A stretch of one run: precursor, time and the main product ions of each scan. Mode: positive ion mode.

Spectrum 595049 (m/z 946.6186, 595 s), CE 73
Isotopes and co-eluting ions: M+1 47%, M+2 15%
104.104; 89
135.077; 19
149.124; 63
166.082; 57
189.037; 33
255.227; 100
488.984; 16
516.333; 18
669.008; 95

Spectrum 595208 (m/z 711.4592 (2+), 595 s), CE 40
103.035; 5
111.041; 7
124.080; 6
131.071; 5
133.056; 4
133.083; 59
146.979; 5
159.062; 5
160.100; 6
175.092; 5
177.107; 8
178.114; 6
199.090; 5
227.196; 100
228.201; 5
255.227; 18
283.256; 80
284.272; 4
287.160; 5
291.223; 5
309.275; 6
320.081; 8
346.992; 5
375.192; 6
625.975; 7
687.035; 8
708.451; 7
708.470; 6

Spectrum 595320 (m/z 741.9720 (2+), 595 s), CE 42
106.947; 20
107.023; 8
109.099; 3
111.041; 3
117.087; 5
125.057; 5
127.075; 2
133.084; 30
137.056; 3
147.078; 3
150.973; 4
177.111; 8
194.997; 3
195.118; 3
199.090; 4
225.165; 3
227.197; 100
228.199; 3
228.210; 3
239.144; 4
240.022; 2
247.201; 6
273.271; 2
283.255; 3
284.263; 3
309.271; 9
445.272; 2
457.664; 3

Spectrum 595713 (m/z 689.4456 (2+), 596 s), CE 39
101.020; 5
103.073; 8
105.107; 6
108.091; 4
109.027; 5
109.095; 6
111.040; 7
123.114; 7
124.078; 7
131.067; 17
133.083; 57
137.054; 7
153.050; 7
177.112; 11
221.137; 5
227.196; 100
236.982; 5
255.227; 94
256.234; 16
271.223; 13
281.242; 5
287.142; 5
321.118; 6
489.138; 5
493.370; 5
588.329; 4
686.434; 5
687.429; 9

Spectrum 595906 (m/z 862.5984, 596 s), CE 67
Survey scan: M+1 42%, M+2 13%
100.049; 5
104.104; 21
105.107; 3
109.097; 11
110.102; 4
111.042; 11
112.044; 2
114.064; 4
124.991; 3
133.080; 3
137.054; 6
145.994; 6
153.071; 2
155.068; 2
162.943; 8
227.195; 2
233.061; 5
255.227; 100
256.231; 26
257.218; 5
285.280; 2
341.302; 3
370.304; 2
479.221; 3
561.237; 3
575.367; 4
613.211; 2
859.506; 2

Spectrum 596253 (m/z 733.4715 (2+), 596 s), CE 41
102.064; 5
111.041; 11
111.069; 3
111.576; 7
124.077; 7
133.084; 78
134.086; 3
151.074; 5
177.113; 7
178.110; 5
184.070; 10
185.073; 3
202.999; 4
226.115; 5
227.197; 47
228.199; 6
239.145; 5
253.207; 3
255.228; 100
256.229; 25
487.268; 3
506.345; 5
515.250; 3
567.434; 5
615.412; 4
731.444; 19
731.513; 4
763.080; 4

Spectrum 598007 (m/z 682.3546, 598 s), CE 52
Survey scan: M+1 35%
103.035; 16
118.074; 28
137.055; 11
139.071; 18
141.067; 19
151.027; 10
161.133; 15
163.009; 28
175.009; 11
187.012; 14
227.195; 11
239.044; 54
263.156; 23
283.104; 18
307.254; 20
336.715; 11
337.020; 100
351.156; 9
366.067; 11
393.082; 39
393.110; 35
469.113; 34
523.209; 9
525.172; 60
532.225; 15
581.180; 9
581.227; 32
637.359; 17

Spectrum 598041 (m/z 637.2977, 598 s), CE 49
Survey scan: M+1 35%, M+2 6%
105.070; 2
119.082; 2
133.098; 4
141.064; 5
147.090; 2
147.114; 54
151.013; 3
161.129; 3
163.012; 13
175.011; 10
181.022; 3
185.093; 3
187.012; 3
189.159; 6
227.049; 3
227.195; 2
239.045; 19
283.102; 2
291.076; 2
337.019; 100
364.131; 2
393.079; 39
393.117; 5
413.047; 5
469.107; 13
481.254; 2
525.172; 14
581.227; 6

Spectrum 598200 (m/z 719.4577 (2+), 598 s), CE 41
102.063; 10
103.035; 9
109.063; 10
110.055; 7
111.040; 11
117.087; 5
125.062; 16
133.084; 52
139.071; 5
227.197; 100
229.200; 10
233.064; 12
243.113; 10
255.228; 17
277.087; 10
284.261; 18
285.262; 10
287.141; 9
293.002; 5
295.092; 5
377.307; 5
392.171; 6
481.251; 10
659.276; 43
660.282; 22
661.275; 9
716.451; 17
717.453; 8

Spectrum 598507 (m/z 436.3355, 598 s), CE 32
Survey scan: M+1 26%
109.020; 2
121.027; 3
121.097; 4
135.118; 1
148.975; 2
149.020; 100
149.997; 1
150.024; 10
159.110; 3
167.026; 3
168.095; 4
175.830; 1
176.973; 4
179.064; 5
273.216; 1
297.245; 3
305.113; 3
311.011; 3
311.288; 3
321.200; 3
325.095; 3
349.286; 4
357.305; 3
375.320; 2
376.130; 1
423.230; 2

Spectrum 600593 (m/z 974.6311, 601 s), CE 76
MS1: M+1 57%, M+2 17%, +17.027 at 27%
102.051; 45
104.113; 34
105.099; 47
111.042; 24
121.097; 38
129.069; 56
147.120; 20
163.016; 54
171.995; 37
193.913; 13
207.119; 13
215.104; 35
256.231; 31
260.985; 20
309.270; 42
313.116; 14
323.249; 34
325.260; 21
336.984; 20
337.012; 25
393.075; 100
469.100; 70
513.737; 21
525.159; 21
526.177; 30
581.230; 25
805.533; 31
840.960; 33

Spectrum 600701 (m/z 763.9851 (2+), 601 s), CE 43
111.042; 11
111.114; 3
113.058; 4
115.072; 3
124.120; 2
131.071; 4
133.084; 44
137.057; 5
152.969; 5
155.067; 8
177.107; 6
184.067; 7
186.065; 3
227.197; 100
228.202; 3
239.143; 4
249.127; 2
255.231; 4
277.088; 2
283.165; 2
285.267; 4
287.150; 3
288.140; 3
327.193; 4
331.200; 3
371.216; 2
614.333; 2
760.476; 6

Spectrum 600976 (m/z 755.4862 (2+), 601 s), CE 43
106.946; 5
111.040; 14
113.056; 7
117.087; 4
119.044; 4
129.053; 6
133.085; 34
135.096; 4
143.068; 6
145.011; 6
153.058; 9
155.068; 7
163.093; 4
189.038; 7
227.196; 37
255.225; 11
256.226; 7
283.257; 100
284.258; 4
305.241; 3
332.170; 5
372.023; 4
375.192; 3
426.383; 4
640.308; 3
724.903; 5
752.554; 4
753.481; 5

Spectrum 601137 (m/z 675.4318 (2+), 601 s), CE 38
100.073; 5
104.103; 11
109.101; 4
114.089; 4
117.053; 5
117.092; 4
125.056; 8
125.092; 6
128.102; 9
133.083; 14
135.113; 7
139.072; 6
156.131; 4
163.142; 9
177.107; 4
195.118; 4
203.064; 4
227.196; 100
255.228; 13
267.120; 3
283.254; 5
295.942; 4
321.309; 6
325.307; 4
354.512; 4
427.233; 4
546.273; 4
855.446; 4

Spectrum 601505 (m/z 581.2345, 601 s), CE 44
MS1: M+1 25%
104.104; 49
105.067; 9
105.109; 7
107.083; 6
111.041; 6
112.046; 6
119.084; 9
124.997; 13
141.067; 23
145.014; 11
147.113; 43
161.129; 7
162.942; 11
163.012; 18
166.059; 6
175.011; 5
184.068; 47
185.076; 8
227.042; 17
227.197; 23
239.048; 8
255.224; 10
337.017; 100
337.055; 9
393.076; 13
469.110; 9
525.166; 13
581.231; 15

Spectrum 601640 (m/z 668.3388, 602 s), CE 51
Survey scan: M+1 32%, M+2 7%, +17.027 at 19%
102.089; 13
107.080; 14
108.944; 13
109.027; 11
109.098; 11
111.041; 22
112.044; 13
133.084; 29
141.066; 11
146.104; 10
147.115; 47
165.026; 40
177.104; 11
227.194; 27
239.040; 15
241.056; 12
242.062; 22
243.172; 11
255.226; 100
256.232; 16
283.254; 15
337.018; 64
343.027; 9
393.080; 41
433.148; 13
469.106; 11
525.170; 29
581.230; 21

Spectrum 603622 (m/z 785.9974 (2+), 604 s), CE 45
106.947; 7
107.022; 4
117.084; 4
119.044; 4
131.070; 3
133.084; 33
146.980; 6
155.065; 6
155.082; 3
177.107; 5
183.169; 3
184.070; 6
195.118; 3
199.089; 3
227.197; 100
228.199; 5
239.145; 4
243.113; 2
247.205; 8
255.225; 3
265.162; 5
283.262; 4
284.258; 4
309.272; 26
310.269; 3
327.198; 2
578.429; 3
757.430; 3

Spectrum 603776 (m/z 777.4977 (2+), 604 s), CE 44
102.569; 9
111.040; 28
114.061; 20
115.072; 16
117.094; 10
127.071; 12
129.097; 13
131.066; 14
133.084; 71
134.045; 12
137.058; 9
144.073; 17
177.108; 15
183.148; 11
202.107; 11
227.196; 54
239.149; 9
255.228; 100
256.231; 28
286.175; 12
488.263; 9
506.308; 9
575.367; 8
598.289; 8
731.385; 9
775.469; 25
775.552; 7
775.928; 9

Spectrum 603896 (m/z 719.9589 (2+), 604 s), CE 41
107.024; 2
109.060; 4
111.040; 7
121.096; 4
131.070; 4
133.069; 5
133.083; 24
135.076; 2
137.059; 9
138.129; 4
155.039; 4
155.066; 3
163.074; 3
177.112; 4
184.173; 2
199.093; 3
227.197; 100
228.200; 3
255.231; 2
283.176; 2
284.274; 3
321.116; 3
357.186; 2
659.280; 18
660.279; 16
661.290; 2
691.387; 2
691.882; 2

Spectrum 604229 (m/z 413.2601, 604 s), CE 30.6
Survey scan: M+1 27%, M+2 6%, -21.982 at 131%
105.071; 41
109.099; 76
111.077; 29
119.082; 45
123.121; 34
130.073; 24
135.104; 24
142.156; 100
144.067; 43
145.104; 26
147.080; 22
152.056; 24
155.087; 57
158.093; 33
164.109; 34
188.171; 32
197.092; 41
205.074; 27
211.146; 29
240.238; 24
242.282; 83
243.281; 37
253.196; 30
291.211; 22
297.249; 22
302.139; 24
376.279; 24
411.422; 22

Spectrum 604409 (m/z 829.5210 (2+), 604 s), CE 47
104.095; 16
104.109; 21
106.948; 18
111.040; 10
121.062; 10
133.083; 47
150.972; 40
151.049; 38
165.120; 21
193.114; 12
194.996; 8
221.147; 10
227.196; 45
227.217; 23
231.054; 12
255.231; 11
283.255; 67
284.262; 17
301.113; 14
303.105; 14
309.274; 100
310.277; 43
311.282; 35
361.649; 13
432.179; 16
435.216; 9
802.443; 9
827.957; 12

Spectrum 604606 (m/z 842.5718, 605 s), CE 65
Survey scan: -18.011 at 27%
104.106; 24
110.059; 29
111.040; 42
113.046; 21
115.050; 85
120.076; 18
131.074; 39
133.083; 42
137.092; 62
179.065; 15
184.066; 19
204.069; 16
209.057; 11
227.195; 76
233.067; 22
252.072; 28
257.069; 9
272.162; 12
274.138; 15
283.255; 100
283.295; 11
294.106; 11
314.257; 21
331.990; 25
392.184; 47
459.239; 22
459.278; 18
639.350; 11

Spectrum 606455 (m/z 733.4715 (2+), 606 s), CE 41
109.031; 4
109.104; 11
111.042; 19
113.058; 16
117.088; 13
123.113; 5
131.065; 10
133.083; 77
135.098; 10
140.143; 9
146.588; 8
153.045; 5
155.064; 9
177.107; 10
184.070; 5
227.198; 30
255.228; 100
256.242; 6
257.068; 5
274.959; 5
318.084; 5
331.166; 6
349.169; 4
361.239; 5
569.302; 5
725.825; 6
731.441; 5
731.494; 5

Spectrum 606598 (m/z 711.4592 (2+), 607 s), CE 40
102.065; 8
102.087; 8
103.071; 16
107.047; 11
109.034; 8
111.044; 10
115.072; 16
124.097; 11
127.071; 9
131.070; 14
133.084; 100
134.086; 8
135.108; 12
137.055; 19
155.064; 9
157.080; 10
161.111; 9
177.108; 29
215.083; 8
227.195; 99
228.214; 10
255.227; 76
283.260; 47
287.142; 9
323.191; 7
571.034; 8
633.294; 8
708.443; 11

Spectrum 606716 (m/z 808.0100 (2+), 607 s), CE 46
107.072; 10
108.942; 9
109.068; 9
111.041; 15
113.058; 9
118.090; 10
127.072; 10
133.083; 30
135.112; 15
152.972; 10
155.067; 6
156.072; 7
159.077; 6
161.129; 7
177.108; 20
184.076; 11
227.198; 100
228.194; 6
259.093; 9
283.262; 11
284.257; 8
285.268; 7
459.239; 7
613.263; 6
668.368; 8
804.494; 6
805.503; 11
805.532; 5

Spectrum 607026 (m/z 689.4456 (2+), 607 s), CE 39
104.103; 14
107.065; 5
111.045; 12
123.114; 7
124.074; 6
128.137; 4
131.068; 6
133.083; 64
135.039; 5
146.980; 8
157.083; 7
159.101; 6
175.092; 12
177.107; 4
196.102; 5
227.195; 20
228.194; 5
255.184; 6
255.227; 100
256.226; 7
304.128; 7
469.298; 5
496.740; 6
507.265; 5
547.095; 5
601.752; 5
636.850; 6
921.510; 5

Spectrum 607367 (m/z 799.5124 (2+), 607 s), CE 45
102.066; 9
104.104; 4
107.022; 3
111.050; 6
113.056; 4
114.057; 5
115.050; 3
131.067; 8
133.085; 34
134.087; 6
139.072; 3
146.020; 3
155.064; 17
177.113; 5
178.110; 3
197.039; 3
227.195; 18
255.239; 6
283.257; 100
284.258; 8
309.273; 6
349.182; 3
518.306; 3
620.390; 3
797.018; 4
797.448; 3
797.567; 3
797.949; 3

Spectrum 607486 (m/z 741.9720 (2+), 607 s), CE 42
104.109; 6
106.947; 4
109.100; 5
111.046; 8
117.087; 5
121.062; 5
124.112; 5
131.068; 5
133.083; 38
137.058; 4
151.046; 8
166.091; 5
173.125; 3
175.089; 4
181.079; 5
194.998; 6
227.197; 100
228.201; 5
255.229; 4
283.255; 6
283.289; 4
309.233; 5
309.272; 47
310.277; 14
659.279; 3
714.405; 3
740.455; 4
873.440; 5

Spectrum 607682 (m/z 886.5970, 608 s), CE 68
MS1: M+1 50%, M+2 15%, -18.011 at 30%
104.102; 34
109.099; 29
111.044; 25
124.998; 17
131.043; 76
142.103; 26
167.944; 52
189.041; 29
195.094; 13
200.010; 42
227.197; 39
228.204; 16
270.145; 18
277.092; 30
283.259; 100
307.121; 9
310.281; 22
314.269; 60
423.182; 49
571.186; 9
628.056; 14
661.346; 12
680.678; 9
832.050; 60

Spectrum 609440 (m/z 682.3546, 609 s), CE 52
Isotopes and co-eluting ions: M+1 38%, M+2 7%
104.106; 22
113.056; 24
131.087; 6
141.066; 22
147.125; 9
149.128; 35
163.013; 15
165.029; 40
239.041; 8
241.054; 10
255.228; 18
261.014; 17
283.260; 19
297.115; 30
337.016; 100
339.033; 11
363.188; 7
393.080; 48
393.192; 6
413.049; 8
469.109; 41
525.171; 25
525.212; 6
543.187; 7
581.231; 49

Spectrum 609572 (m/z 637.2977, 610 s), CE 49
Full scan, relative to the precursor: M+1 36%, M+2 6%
104.101; 6
110.982; 6
119.082; 6
141.067; 11
147.113; 61
151.010; 4
159.075; 11
163.012; 14
187.026; 7
189.161; 6
202.130; 4
227.042; 9
239.042; 22
239.089; 4
260.994; 4
307.003; 5
337.018; 100
366.062; 3
393.055; 7
393.079; 26
393.114; 13
413.051; 4
449.135; 10
469.109; 13
469.135; 9
525.173; 14
581.237; 3
637.297; 4

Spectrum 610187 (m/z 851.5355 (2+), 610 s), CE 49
104.102; 16
108.943; 22
109.065; 11
111.041; 38
122.099; 12
131.067; 18
133.072; 9
133.092; 14
227.195; 69
256.242; 12
282.252; 15
283.261; 68
284.261; 100
285.259; 19
323.135; 13
354.926; 13
375.178; 13
393.330; 12
456.067; 15
492.170; 10
513.133; 14
593.189; 25
823.458; 13
833.457; 11
848.522; 83
848.901; 15
849.031; 13
849.545; 17

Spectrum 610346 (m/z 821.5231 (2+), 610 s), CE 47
100.018; 9
102.066; 24
113.057; 12
115.072; 8
117.085; 8
119.066; 9
125.053; 5
133.083; 52
136.056; 11
163.093; 8
175.097; 16
177.109; 17
201.109; 9
227.198; 80
228.210; 6
255.226; 100
256.228; 52
257.233; 9
273.228; 8
355.267; 8
491.374; 5
507.273; 5
761.946; 4
779.420; 6
790.451; 12
790.948; 7
819.499; 34
819.572; 6

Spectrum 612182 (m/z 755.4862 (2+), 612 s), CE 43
107.066; 45
109.062; 22
111.040; 52
115.054; 20
116.107; 22
133.083; 100
147.077; 10
153.050; 18
155.094; 17
177.109; 22
221.135; 14
227.199; 50
243.118; 25
255.227; 51
283.258; 79
300.285; 19
329.128; 14
348.153; 15
404.348; 24
459.269; 19
643.809; 10
666.335; 23
669.341; 10
697.317; 12
723.351; 12
752.529; 20
752.565; 27
903.570; 29

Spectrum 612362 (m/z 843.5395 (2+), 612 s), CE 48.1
102.068; 10
104.106; 12
111.043; 13
113.058; 9
124.082; 4
124.580; 9
129.099; 4
133.084; 51
139.109; 5
147.077; 4
153.041; 5
155.064; 7
155.592; 6
169.080; 5
195.129; 3
196.054; 6
199.092; 5
227.204; 13
233.073; 3
238.100; 4
283.258; 100
309.273; 3
445.234; 3
451.152; 5
510.237; 3
641.789; 4
685.840; 6
840.526; 4

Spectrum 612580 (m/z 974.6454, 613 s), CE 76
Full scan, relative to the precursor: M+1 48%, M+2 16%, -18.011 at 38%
104.104; 100
126.123; 70
145.011; 24
147.108; 26
187.008; 84
227.189; 62
228.223; 25
233.064; 42
252.072; 80
279.230; 45
283.260; 9
310.275; 47
347.089; 9
365.135; 32
390.297; 38
437.190; 40
442.022; 32
459.232; 46
460.239; 67
558.262; 49
680.342; 45
734.549; 27
968.451; 19
971.606; 29

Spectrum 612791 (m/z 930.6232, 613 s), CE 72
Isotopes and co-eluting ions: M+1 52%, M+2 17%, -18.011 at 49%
100.045; 50
102.051; 59
106.108; 35
109.013; 45
110.033; 51
125.057; 46
146.019; 35
146.979; 71
159.112; 43
172.083; 100
184.047; 23
227.190; 69
283.259; 39
286.104; 21
319.028; 22
347.232; 17
490.305; 44
509.857; 42
582.734; 37
852.252; 18
900.508; 27
927.568; 45

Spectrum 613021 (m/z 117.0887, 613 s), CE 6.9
115.053; 100

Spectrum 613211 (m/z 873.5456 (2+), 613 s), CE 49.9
104.102; 5
109.061; 10
111.041; 12
114.062; 8
117.087; 5
119.045; 5
129.050; 12
131.066; 10
133.081; 37
133.097; 14
156.067; 5
195.119; 9
206.052; 6
227.196; 25
255.223; 14
283.260; 32
307.258; 13
309.272; 100
310.276; 37
311.287; 38
311.312; 8
344.073; 8
529.257; 5
590.367; 5
646.173; 6
662.261; 7
843.329; 7
849.388; 5

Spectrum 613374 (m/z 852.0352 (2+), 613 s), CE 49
104.104; 26
105.067; 5
109.034; 6
111.044; 23
131.067; 7
133.083; 39
134.088; 4
142.156; 9
146.976; 4
191.082; 6
214.246; 6
225.110; 5
227.197; 100
228.199; 7
234.065; 7
255.227; 12
256.917; 4
283.251; 4
284.261; 8
324.934; 5
331.166; 8
375.192; 5
507.320; 6
848.522; 25
848.992; 4
849.955; 6
850.465; 6
919.534; 5

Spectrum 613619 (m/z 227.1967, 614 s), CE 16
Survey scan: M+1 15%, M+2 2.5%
100.070; 1
100.108; 4
114.088; 5
119.082; 4
125.057; 2
127.021; 8
128.024; 4
134.102; 2
167.048; 2
169.094; 4
186.132; 1
211.090; 1
227.196; 100

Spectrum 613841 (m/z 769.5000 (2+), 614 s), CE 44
103.074; 8
109.098; 7
121.061; 6
121.097; 7
133.084; 30
134.099; 5
137.055; 8
144.573; 5
147.073; 5
149.056; 7
151.092; 6
177.107; 9
188.654; 10
189.037; 5
227.197; 100
228.120; 6
228.210; 9
230.202; 5
243.119; 8
255.224; 14
283.259; 12
287.140; 10
309.276; 8
311.290; 8
525.281; 7
551.290; 6
571.310; 5
665.832; 6

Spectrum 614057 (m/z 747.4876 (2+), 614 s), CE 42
103.072; 7
108.082; 7
111.040; 8
115.051; 6
117.090; 5
119.080; 4
127.145; 6
133.084; 28
134.089; 7
137.060; 5
186.118; 4
217.095; 4
227.196; 100
228.200; 15
255.226; 25
255.258; 4
283.259; 7
296.272; 4
313.298; 5
321.110; 5
350.172; 5
420.728; 4
459.229; 7
547.265; 6
666.441; 4
744.389; 4
745.492; 12
905.689; 6

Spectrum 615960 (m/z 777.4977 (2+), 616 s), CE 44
104.106; 29
111.044; 16
112.071; 14
113.058; 16
117.087; 11
121.097; 15
124.079; 17
127.031; 11
133.082; 45
137.060; 17
146.023; 10
155.065; 31
184.067; 15
186.108; 20
221.131; 14
227.194; 25
255.227; 100
256.243; 10
283.172; 14
283.257; 10
309.270; 10
330.096; 11
377.186; 14
459.232; 13
498.751; 10
746.914; 9
774.959; 8
863.432; 8

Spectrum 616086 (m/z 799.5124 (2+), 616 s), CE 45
102.067; 22
104.106; 15
106.946; 15
107.044; 10
113.094; 39
114.096; 12
117.088; 28
123.121; 10
133.082; 100
134.095; 10
137.131; 9
139.072; 12
146.981; 20
184.067; 12
204.077; 9
223.155; 17
227.197; 29
255.228; 30
256.231; 13
283.257; 94
283.611; 7
480.953; 11
531.238; 9
575.777; 10
735.409; 11
771.453; 10
797.379; 7
898.097; 14

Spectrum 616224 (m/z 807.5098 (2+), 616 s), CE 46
100.046; 33
103.071; 31
120.079; 35
131.068; 36
133.083; 100
156.069; 21
184.069; 83
189.037; 29
203.113; 26
207.118; 18
227.196; 69
228.209; 18
255.225; 82
256.230; 29
277.089; 18
283.258; 97
284.262; 24
309.272; 50
373.177; 29
396.310; 21
463.225; 24
605.183; 22
779.440; 42
804.967; 40
805.504; 29
805.533; 18
805.986; 28
842.439; 18

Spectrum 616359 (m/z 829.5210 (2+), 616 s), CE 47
111.040; 25
121.096; 17
127.072; 18
131.067; 19
133.081; 33
137.056; 38
139.051; 12
153.050; 10
163.151; 17
185.113; 11
225.100; 19
227.197; 45
255.223; 10
283.254; 38
307.253; 18
309.272; 100
311.290; 82
327.198; 13
345.204; 10
367.061; 15
654.566; 13
687.852; 17
752.618; 9
801.455; 13
826.574; 10
827.003; 13
827.545; 11
842.463; 26

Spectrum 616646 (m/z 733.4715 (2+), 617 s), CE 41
109.002; 18
113.060; 17
117.088; 11
124.998; 12
127.075; 10
131.066; 14
132.070; 13
133.028; 11
133.082; 78
136.928; 12
139.072; 11
177.111; 21
184.067; 45
199.091; 15
221.137; 13
225.109; 19
227.195; 53
255.230; 100
256.231; 20
283.255; 19
309.273; 13
437.254; 13
450.283; 12
522.582; 14
566.399; 13
705.404; 12
705.898; 9
730.345; 9

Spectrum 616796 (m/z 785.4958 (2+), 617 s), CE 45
104.105; 13
107.022; 8
112.111; 11
119.040; 6
121.097; 17
123.111; 11
133.083; 95
137.053; 13
158.088; 9
171.138; 10
177.108; 34
184.071; 100
204.008; 6
227.196; 46
255.227; 30
283.261; 32
284.257; 10
287.173; 7
305.237; 7
309.275; 76
311.289; 29
325.267; 6
409.233; 14
625.266; 10
661.332; 9
782.450; 12
782.953; 17
783.047; 9

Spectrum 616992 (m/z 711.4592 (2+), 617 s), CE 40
103.035; 16
124.077; 13
131.066; 22
133.084; 100
175.088; 20
177.110; 20
179.096; 9
195.145; 9
227.197; 46
231.191; 12
233.070; 8
248.056; 13
255.227; 96
261.117; 9
265.108; 9
283.257; 90
284.263; 11
287.142; 15
309.273; 25
315.258; 8
368.350; 12
368.971; 8
376.202; 11
393.076; 12
393.200; 8
623.038; 8
692.690; 10
708.532; 8

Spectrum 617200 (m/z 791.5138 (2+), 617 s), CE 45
101.065; 5
109.062; 4
109.110; 8
111.040; 5
113.057; 5
115.054; 5
117.090; 4
133.084; 14
135.096; 5
165.167; 4
184.069; 19
202.122; 4
227.196; 100
255.228; 13
277.109; 10
283.259; 10
312.278; 7
331.167; 6
349.187; 8
369.119; 4
455.137; 4
481.255; 5
754.883; 4
760.934; 5
762.455; 8
762.936; 4
789.443; 4
789.514; 8

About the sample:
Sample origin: Homo sapiens
MS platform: Agilent 6550 QTOF
Clinical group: unexplained infertility
Method: RPLC positive mode
Material: follicular fluid
Sample: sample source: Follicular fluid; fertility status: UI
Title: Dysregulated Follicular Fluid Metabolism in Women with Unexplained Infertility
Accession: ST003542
